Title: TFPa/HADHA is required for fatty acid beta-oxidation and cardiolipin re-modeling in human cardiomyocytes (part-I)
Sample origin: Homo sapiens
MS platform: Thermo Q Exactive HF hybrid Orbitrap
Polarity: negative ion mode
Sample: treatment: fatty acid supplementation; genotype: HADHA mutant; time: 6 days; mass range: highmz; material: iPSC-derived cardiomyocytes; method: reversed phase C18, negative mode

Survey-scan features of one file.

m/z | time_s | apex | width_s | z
1363.0193 | 732 | 3.6e4 | 13 | -
1284.0812 | 732 | 3.6e4 | 11 | -
1523.1836 | 732 | 3.5e4 | 14 | 1
1287.9130 | 732 | 3.2e4 | 6 | -
1417.1509 | 732 | 3.0e4 | 14 | -
1303.0598 | 732 | 3.0e4 | 14 | 1
1466.0566 | 732 | 2.9e4 | 10 | -
1234.9866 | 732 | 2.3e4 | 9 | 1
1557.1298 | 732 | 2.0e4 | 9 | -
1245.8677 | 732 | 2.0e4 | 8 | -
1530.2283 | 732 | 1.7e4 | 15 | -
1495.1270 | 732 | 1.7e4 | 14 | -
1229.0220 | 732 | 1.7e4 | 14 | -
1402.1330 | 732 | 7.4e4 | 21 | 1
1559.6928 | 732 | 5.4e4 | 10 | -
1391.0605 | 732 | 4.7e4 | 14 | -
1460.1551 | 732 | 2.3e4 | 19 | -
1598.1571 | 732 | 2.2e4 | 11 | -
1574.7097 | 732 | 2.1e4 | 8 | -
1562.2020 | 732 | 2.1e4 | 6 | -
1382.0023 | 732 | 2.1e4 | 14 | 1
1293.9416 | 732 | 1.9e4 | 9 | -
1581.1350 | 732 | 1.9e4 | 13 | -
1353.9936 | 732 | 1.8e4 | 2 | -
1388.0478 | 732 | 8.2e4 | 16 | -
1367.0702 | 732 | 7.2e4 | 14 | -
1356.2014 | 732 | 3.5e4 | 2 | 1
1346.1764 | 732 | 3.4e4 | 1 | 1
1311.9376 | 732 | 3.0e4 | 9 | -
1547.2268 | 732 | 2.9e4 | 4 | 1
1572.7031 | 732 | 2.6e4 | 9 | -
1505.1579 | 732 | 2.3e4 | 6 | 1
1278.9254 | 732 | 2.1e4 | 10 | -
1437.1212 | 732 | 2.0e4 | 13 | -
1267.3104 | 733 | 1.7e4 | 4 | -
1521.1720 | 733 | 1.0e5 | 19 | 1
1668.3946 | 733 | 8.4e4 | 31 | -
1666.3914 | 733 | 8.3e4 | 30 | -
1519.1671 | 733 | 8.3e4 | 18 | -
1601.7394 | 733 | 7.5e4 | 8 | -
1503.2109 | 733 | 5.0e4 | 14 | -
1398.1671 | 733 | 4.7e4 | 22 | -
1216.9682 | 733 | 4.2e4 | 16 | -
1307.9689 | 733 | 4.0e4 | 9 | 1
1319.9725 | 733 | 3.8e4 | 10 | -
1285.0842 | 733 | 3.7e4 | 12 | -
1333.0944 | 733 | 3.4e4 | 15 | -
1412.1013 | 733 | 3.3e4 | 13 | -
1571.3175 | 733 | 3.2e4 | 23 | -
1342.1068 | 733 | 3.0e4 | 17 | -
1502.1391 | 733 | 2.7e4 | 4 | 1
1252.2908 | 733 | 2.6e4 | 4 | 1
1227.9451 | 733 | 2.6e4 | 8 | -
1413.1886 | 733 | 2.2e4 | 5 | -
1280.3207 | 733 | 2.2e4 | 5 | 1
1568.4459 | 733 | 2.1e4 | 2 | 1
1341.0073 | 733 | 2.1e4 | 3 | -
1359.0653 | 733 | 1.9e4 | 4 | -
1277.9917 | 733 | 1.8e4 | 12 | -
1532.2304 | 733 | 1.8e4 | 13 | -
1455.1397 | 733 | 1.8e4 | 15 | -
1565.2070 | 733 | 1.8e4 | 10 | -
1260.2552 | 733 | 1.8e4 | 4 | -
1279.9267 | 733 | 1.7e4 | 5 | -
1596.4773 | 733 | 2.4e4 | 2 | 1
1373.4308 | 733 | 2.1e4 | 1 | -
1296.3217 | 733 | 1.8e4 | 7 | 1
1389.0499 | 733 | 9.5e4 | 14 | 1
1316.0140 | 733 | 9.1e4 | 12 | -
1400.1292 | 733 | 8.5e4 | 20 | 1
1251.9488 | 733 | 7.0e4 | 15 | -
1284.9174 | 733 | 6.9e4 | 10 | -
1477.1193 | 733 | 5.9e4 | 14 | 1
1544.2412 | 733 | 4.4e4 | 5 | -
1613.2729 | 733 | 4.2e4 | 24 | -
1381.0043 | 733 | 3.9e4 | 14 | -
1573.7066 | 733 | 3.7e4 | 7 | -
1686.4109 | 733 | 3.6e4 | 24 | -
1302.0587 | 733 | 3.4e4 | 15 | -
1461.1638 | 733 | 3.2e4 | 9 | 1
1537.1810 | 733 | 3.1e4 | 6 | 1
1416.1480 | 733 | 3.0e4 | 21 | -
1233.9843 | 733 | 2.7e4 | 17 | -
1468.0754 | 733 | 2.4e4 | 14 | -
1351.9934 | 733 | 2.2e4 | 12 | 1
1449.1242 | 733 | 2.1e4 | 6 | 1
1597.1412 | 733 | 2.0e4 | 5 | 3
1701.3331 | 733 | 1.8e4 | 17 | -
1536.3031 | 733 | 1.8e4 | 3 | -
1726.3549 | 733 | 1.7e4 | 24 | 1
1255.2735 | 733 | 1.7e4 | 9 | -
1757.4416 | 733 | 1.7e4 | 2 | -
1228.0217 | 733 | 1.7e4 | 12 | -
1520.1710 | 733 | 1.2e5 | 19 | -
1667.3936 | 733 | 1.1e5 | 26 | -
1410.1147 | 733 | 8.0e4 | 14 | -
1229.9807 | 733 | 7.3e4 | 18 | 1
1238.0376 | 733 | 6.3e4 | 10 | 1
1224.9527 | 733 | 6.1e4 | 5 | -
1586.7200 | 733 | 5.5e4 | 8 | 1
1318.0130 | 733 | 5.4e4 | 13 | 1
1320.0518 | 733 | 5.2e4 | 14 | -
1316.0792 | 733 | 4.6e4 | 13 | 1
1602.7426 | 733 | 4.6e4 | 8 | 1
1624.3434 | 733 | 4.4e4 | 24 | -
1215.9659 | 733 | 3.9e4 | 14 | -
1343.1085 | 733 | 3.5e4 | 14 | 1
1502.2097 | 733 | 3.2e4 | 9 | -
1362.0156 | 733 | 3.1e4 | 10 | -
1572.3189 | 733 | 2.5e4 | 4 | -
1241.0438 | 733 | 2.4e4 | 4 | -
1299.1001 | 733 | 2.3e4 | 10 | -
1413.1009 | 733 | 2.3e4 | 10 | -
1338.3665 | 733 | 2.2e4 | 4 | -
1286.0850 | 733 | 2.2e4 | 15 | -
1278.9927 | 733 | 2.2e4 | 8 | 1
1745.3727 | 733 | 2.2e4 | 8 | -
1580.1309 | 733 | 2.1e4 | 11 | -
1399.0297 | 733 | 1.9e4 | 8 | -
1302.2991 | 733 | 1.8e4 | 7 | -
1628.3516 | 733 | 1.7e4 | 4 | -
1324.0394 | 733 | 1.7e4 | 12 | -
1424.1155 | 733 | 1.7e4 | 6 | -
1365.0742 | 734 | 1.0e5 | 14 | 1
1286.9158 | 734 | 5.0e4 | 11 | -
1222.2769 | 734 | 4.9e4 | 4 | 1
1226.9499 | 734 | 4.6e4 | 5 | -
1321.9684 | 734 | 3.9e4 | 7 | -
1357.1238 | 734 | 3.1e4 | 14 | -
1252.9698 | 734 | 3.0e4 | 7 | 1
1438.1203 | 734 | 2.8e4 | 14 | -
1643.3588 | 734 | 2.8e4 | 20 | -
1210.2780 | 734 | 2.7e4 | 8 | 1
1720.3590 | 734 | 2.3e4 | 9 | 1
1298.0086 | 734 | 2.3e4 | 7 | -
1404.1380 | 734 | 2.2e4 | 10 | -
1531.2314 | 734 | 2.1e4 | 13 | -
1310.3396 | 734 | 1.8e4 | 6 | 1
1425.0347 | 734 | 1.8e4 | 4 | 1
1600.7358 | 734 | 5.6e4 | 8 | -
1669.3953 | 734 | 5.5e4 | 26 | 1
1545.2447 | 734 | 4.5e4 | 6 | 1
1703.3342 | 734 | 3.6e4 | 9 | 1
1481.1519 | 734 | 3.2e4 | 10 | 1
1467.0644 | 734 | 3.1e4 | 9 | -
1393.0899 | 734 | 2.6e4 | 14 | -
1469.0761 | 734 | 2.4e4 | 4 | -
1448.1211 | 734 | 2.0e4 | 10 | -
1259.2579 | 734 | 1.8e4 | 2 | -
1310.9156 | 734 | 1.8e4 | 4 | -
1311.0876 | 734 | 1.7e4 | 8 | -
1394.2499 | 734 | 1.2e5 | 2 | 1
1217.9682 | 734 | 2.6e4 | 14 | -
1299.0092 | 734 | 2.3e4 | 8 | -
1548.2302 | 734 | 1.7e4 | 2 | -
1438.2771 | 735 | 3.9e4 | 2 | 1
1415.2407 | 735 | 1.9e4 | 1 | -
1294.0280 | 735 | 1.4e5 | 14 | -
1231.9855 | 735 | 6.1e4 | 18 | 1
1321.0549 | 735 | 4.8e4 | 14 | -
1488.2276 | 735 | 4.8e4 | 24 | -
1264.3245 | 735 | 4.6e4 | 4 | -
1239.3161 | 735 | 3.3e4 | 7 | 1
1563.2037 | 735 | 3.0e4 | 20 | -
1424.2598 | 735 | 2.9e4 | 2 | 1
1294.3352 | 735 | 2.6e4 | 5 | 1
1547.2087 | 735 | 2.4e4 | 3 | -
1505.1942 | 735 | 2.1e4 | 5 | -
1228.2182 | 735 | 2.1e4 | 6 | 1
1637.5139 | 735 | 2.1e4 | 2 | -
1380.4223 | 735 | 1.9e4 | 7 | -
1339.3677 | 735 | 1.7e4 | 8 | -
1834.4432 | 735 | 1.7e4 | 22 | -
1616.2899 | 735 | 1.7e4 | 21 | -
1345.1138 | 735 | 1.7e4 | 13 | -
1225.2998 | 736 | 2.7e4 | 7 | -
1265.3282 | 736 | 3.7e4 | 5 | 1
1424.0392 | 736 | 1.7e4 | 13 | -
1629.7707 | 737 | 5.6e4 | 9 | 1
1642.7844 | 737 | 4.6e4 | 10 | 1
1238.3128 | 737 | 4.3e4 | 7 | -
1240.0404 | 737 | 4.0e4 | 14 | -
1356.1208 | 737 | 3.0e4 | 17 | -
1237.2966 | 737 | 2.5e4 | 11 | -
1252.3249 | 737 | 2.4e4 | 8 | -
1337.3888 | 737 | 2.3e4 | 3 | -
1338.3716 | 737 | 2.0e4 | 3 | -
1257.2493 | 737 | 2.0e4 | 7 | -
1297.0304 | 737 | 1.9e4 | 3 | -
1242.2310 | 737 | 1.9e4 | 7 | 1
1535.2978 | 737 | 1.9e4 | 11 | -
1489.2056 | 737 | 1.8e4 | 20 | -
1212.2179 | 737 | 1.8e4 | 5 | -
1614.7509 | 737 | 2.4e4 | 10 | 1
1352.1256 | 737 | 1.7e4 | 6 | -
1295.0303 | 737 | 8.3e4 | 14 | 1
1628.7678 | 737 | 4.6e4 | 10 | -
1379.9987 | 737 | 4.3e4 | 24 | -
1253.3321 | 737 | 2.1e4 | 5 | -
1358.1317 | 737 | 1.8e4 | 12 | -
1375.1459 | 737 | 4.8e4 | 13 | 1
1504.2123 | 737 | 3.1e4 | 15 | -
1702.3349 | 737 | 2.8e4 | 21 | -
1267.3462 | 737 | 2.8e4 | 8 | -
1462.3109 | 737 | 2.0e4 | 2 | 1
1256.2421 | 737 | 2.0e4 | 9 | -
1258.2573 | 737 | 1.9e4 | 5 | -
1336.3829 | 737 | 1.8e4 | 7 | -
1378.4291 | 737 | 2.2e4 | 4 | -
1280.3594 | 738 | 3.7e4 | 6 | -
1322.0504 | 738 | 3.0e4 | 12 | -
1339.0589 | 738 | 2.1e4 | 3 | 1
1580.1304 | 738 | 1.8e4 | 6 | -
1278.3407 | 738 | 2.2e4 | 5 | -
1379.4337 | 738 | 1.9e4 | 5 | -
1306.3722 | 738 | 3.6e4 | 4 | 1
1318.0831 | 738 | 2.7e4 | 10 | -
1281.3649 | 738 | 2.7e4 | 5 | -
1208.2619 | 738 | 2.1e4 | 6 | -
1616.7581 | 738 | 2.0e4 | 4 | -
1298.2948 | 739 | 1.8e4 | 5 | -
1512.3483 | 739 | 6.1e4 | 2 | 1
1209.2632 | 739 | 2.3e4 | 5 | -
1240.2439 | 739 | 2.0e4 | 4 | -
1270.2627 | 740 | 1.7e4 | 9 | -
1284.2790 | 740 | 1.7e4 | 6 | -
1236.2956 | 740 | 1.9e4 | 11 | -
1353.1281 | 740 | 1.8e4 | 11 | -
1308.3880 | 740 | 3.2e4 | 8 | -
1294.3722 | 740 | 2.5e4 | 8 | 1
1250.3076 | 740 | 1.7e4 | 9 | -
1322.4061 | 741 | 3.8e4 | 6 | 1
1348.4206 | 741 | 3.6e4 | 4 | 1
1420.4784 | 741 | 1.9e4 | 5 | 1
1576.4180 | 741 | 7.1e4 | 2 | 1
1562.4014 | 741 | 2.7e4 | 2 | 1
1546.1985 | 741 | 2.0e4 | 3 | -
1214.2361 | 742 | 2.6e4 | 4 | 1
1251.3093 | 742 | 1.9e4 | 5 | -
1283.2981 | 742 | 1.8e4 | 4 | -
1228.2504 | 742 | 5.4e4 | 4 | 1
1336.4190 | 742 | 2.4e4 | 7 | 1
1279.3415 | 742 | 1.8e4 | 4 | -
1625.3455 | 743 | 6.1e4 | 26 | 1
1242.2662 | 743 | 5.4e4 | 4 | -
1670.8156 | 743 | 4.8e4 | 7 | 1
1684.8307 | 743 | 4.7e4 | 7 | -
1686.8381 | 743 | 4.3e4 | 6 | 1
1556.3093 | 743 | 4.0e4 | 22 | -
1350.4345 | 743 | 3.4e4 | 7 | 1
1390.4675 | 743 | 3.3e4 | 3 | 1
1220.2245 | 743 | 3.1e4 | 4 | 1
1206.2090 | 743 | 3.1e4 | 3 | 1
1364.4528 | 743 | 3.1e4 | 6 | 1
1684.4094 | 743 | 3.1e4 | 14 | 1
1614.2728 | 743 | 2.9e4 | 23 | 1
1436.1326 | 743 | 2.7e4 | 6 | -
1570.3157 | 743 | 2.7e4 | 18 | -
1309.3921 | 743 | 2.5e4 | 8 | -
1656.8007 | 743 | 2.3e4 | 9 | 1
1293.3560 | 743 | 2.2e4 | 3 | -
1547.2099 | 743 | 2.2e4 | 4 | -
1851.5613 | 743 | 2.2e4 | 23 | -
1378.4661 | 743 | 2.1e4 | 7 | -
1296.3121 | 743 | 2.1e4 | 3 | 1
1642.3571 | 743 | 2.0e4 | 21 | -
1324.3387 | 743 | 1.9e4 | 3 | -
1326.3266 | 743 | 1.9e4 | 12 | 1
1340.3445 | 743 | 1.8e4 | 6 | 1
1369.3808 | 743 | 1.8e4 | 4 | -
1255.3137 | 743 | 2.1e4 | 3 | -
1687.4148 | 743 | 2.1e4 | 19 | -
1866.5688 | 743 | 1.9e4 | 20 | 1
1722.3767 | 743 | 1.8e4 | 9 | -
1685.8341 | 743 | 6.1e4 | 7 | -
1645.4868 | 743 | 2.1e4 | 2 | 1
1379.4740 | 743 | 2.0e4 | 4 | -
1393.4861 | 743 | 2.2e4 | 8 | -
1256.2817 | 744 | 4.0e4 | 4 | -
1234.2397 | 744 | 2.1e4 | 4 | 1
1547.2365 | 744 | 2.1e4 | 17 | -
1270.2975 | 744 | 5.9e4 | 4 | 1
1243.2690 | 744 | 4.9e4 | 5 | -
1254.3099 | 744 | 2.3e4 | 3 | -
1698.8474 | 744 | 1.9e4 | 7 | -
1548.2211 | 744 | 1.9e4 | 6 | -
1268.3299 | 744 | 1.7e4 | 4 | -
1257.2852 | 744 | 4.2e4 | 5 | -
1230.2564 | 744 | 3.4e4 | 7 | -
1612.2715 | 744 | 3.3e4 | 24 | -
1248.2554 | 744 | 3.3e4 | 5 | 1
1406.4996 | 744 | 3.0e4 | 7 | 1
1848.5567 | 744 | 2.8e4 | 10 | -
1432.5158 | 744 | 2.5e4 | 4 | 1
1545.1927 | 744 | 2.5e4 | 2 | 1
1202.2277 | 744 | 2.5e4 | 5 | 1
1700.8575 | 744 | 2.0e4 | 8 | -
1368.3785 | 744 | 1.8e4 | 4 | -
1325.3418 | 744 | 1.8e4 | 3 | -
1383.3928 | 744 | 1.7e4 | 7 | -
1216.2443 | 745 | 4.2e4 | 5 | -
1218.2446 | 745 | 2.5e4 | 5 | -
1284.3128 | 745 | 4.6e4 | 5 | 1
1262.2718 | 745 | 3.1e4 | 4 | -
1699.8504 | 745 | 2.8e4 | 9 | -
1434.5294 | 745 | 2.7e4 | 8 | -
1231.2614 | 745 | 2.3e4 | 6 | -
1296.3567 | 745 | 2.1e4 | 4 | -
1420.5126 | 745 | 1.8e4 | 7 | 1
1321.3898 | 745 | 1.8e4 | 4 | -
1312.3443 | 745 | 6.7e4 | 4 | -
1713.8658 | 745 | 5.4e4 | 8 | -
1298.3289 | 745 | 4.6e4 | 5 | -
1217.2490 | 745 | 3.6e4 | 4 | -
1505.1948 | 745 | 1.8e4 | 10 | -
1263.2736 | 746 | 2.6e4 | 4 | -
1475.5665 | 746 | 2.4e4 | 4 | -
1297.3599 | 746 | 2.0e4 | 3 | -
1335.4059 | 746 | 1.8e4 | 8 | -
1232.2591 | 746 | 1.7e4 | 6 | -
1474.5638 | 746 | 2.2e4 | 4 | -
1290.3018 | 747 | 3.7e4 | 4 | 1
1276.2855 | 747 | 2.2e4 | 4 | 1
1310.3779 | 747 | 2.0e4 | 4 | 1
1381.4067 | 747 | 1.8e4 | 5 | -
1244.2736 | 747 | 5.6e4 | 6 | 1
1299.3304 | 747 | 4.1e4 | 5 | -
1448.5474 | 747 | 2.7e4 | 6 | 1
1476.5777 | 747 | 2.6e4 | 6 | 1
1435.5342 | 747 | 2.1e4 | 7 | -
1439.4574 | 747 | 1.7e4 | 3 | -
1555.3080 | 747 | 8.6e4 | 26 | -
1313.3464 | 747 | 6.8e4 | 5 | 1
1258.2893 | 747 | 6.3e4 | 4 | 1
1326.3585 | 747 | 5.5e4 | 5 | 1
1272.3031 | 747 | 4.8e4 | 6 | 1
1726.8789 | 747 | 4.4e4 | 8 | 1
1712.8631 | 747 | 4.3e4 | 7 | -
1714.8707 | 747 | 3.8e4 | 8 | -
1304.3183 | 747 | 3.5e4 | 4 | 1
1516.6124 | 747 | 2.1e4 | 3 | -
1982.6647 | 747 | 1.9e4 | 18 | 1
1557.3117 | 747 | 1.8e4 | 10 | -
1481.5054 | 747 | 1.7e4 | 4 | -
1645.3598 | 747 | 1.7e4 | 4 | -
1339.4043 | 747 | 2.0e4 | 4 | -
1517.6135 | 748 | 2.3e4 | 3 | -
1274.3070 | 748 | 1.9e4 | 5 | -
1318.3315 | 748 | 2.0e4 | 4 | -
1362.2683 | 748 | 1.9e4 | 2 | 1
1354.3902 | 749 | 6.1e4 | 4 | 1
1286.3197 | 749 | 6.0e4 | 4 | -
1301.3407 | 749 | 4.8e4 | 3 | 1
1340.3738 | 749 | 4.4e4 | 4 | 1
1333.3506 | 749 | 3.2e4 | 4 | -
1490.5950 | 749 | 2.3e4 | 5 | 1
1518.6240 | 749 | 2.1e4 | 4 | -
1316.3555 | 749 | 2.0e4 | 4 | 1
1742.9033 | 749 | 2.0e4 | 5 | -
1588.2801 | 749 | 2.0e4 | 16 | 1
1366.4377 | 749 | 1.8e4 | 4 | -
1462.5651 | 749 | 1.8e4 | 5 | -
1453.4745 | 749 | 1.8e4 | 8 | -
1466.4871 | 749 | 1.7e4 | 6 | -
1849.5590 | 749 | 3.2e4 | 28 | -
1338.4002 | 749 | 2.2e4 | 4 | -
1352.4172 | 749 | 1.9e4 | 4 | 1
1754.9103 | 749 | 3.3e4 | 7 | 1
1346.3647 | 749 | 3.3e4 | 3 | 1
1740.8939 | 749 | 1.7e4 | 6 | -
1287.3250 | 749 | 4.7e4 | 4 | 1
1383.4198 | 749 | 4.4e4 | 4 | -
1332.3487 | 749 | 3.5e4 | 4 | -
1254.3547 | 749 | 2.3e4 | 4 | 1
1268.3770 | 749 | 2.1e4 | 3 | -
1519.6244 | 749 | 1.9e4 | 9 | -
1591.2910 | 749 | 1.9e4 | 9 | -
1319.3355 | 749 | 1.8e4 | 4 | -
1328.3654 | 750 | 6.1e4 | 5 | 1
1300.3354 | 750 | 6.0e4 | 4 | -
1396.4388 | 750 | 5.8e4 | 4 | 1
1368.4036 | 750 | 5.1e4 | 5 | 1
1382.4197 | 750 | 4.4e4 | 4 | -
1768.9256 | 750 | 4.0e4 | 7 | 1
1850.5606 | 750 | 3.2e4 | 17 | -
1281.3896 | 750 | 3.1e4 | 4 | -
1315.3540 | 750 | 2.8e4 | 5 | -
1532.6408 | 750 | 2.6e4 | 5 | -
1741.8981 | 750 | 2.5e4 | 6 | -
1981.6633 | 750 | 2.3e4 | 17 | -
1380.4478 | 750 | 2.1e4 | 4 | 1
1360.3780 | 750 | 2.1e4 | 5 | -
1468.4921 | 750 | 1.8e4 | 9 | -
1496.5269 | 750 | 1.7e4 | 6 | -
1342.3815 | 750 | 4.8e4 | 5 | -
1380.2825 | 751 | 1.8e4 | 2 | 1
1410.4507 | 751 | 4.2e4 | 5 | -
1398.4418 | 751 | 4.0e4 | 7 | -
1394.2950 | 751 | 3.9e4 | 2 | 1
1770.9344 | 751 | 3.3e4 | 7 | -
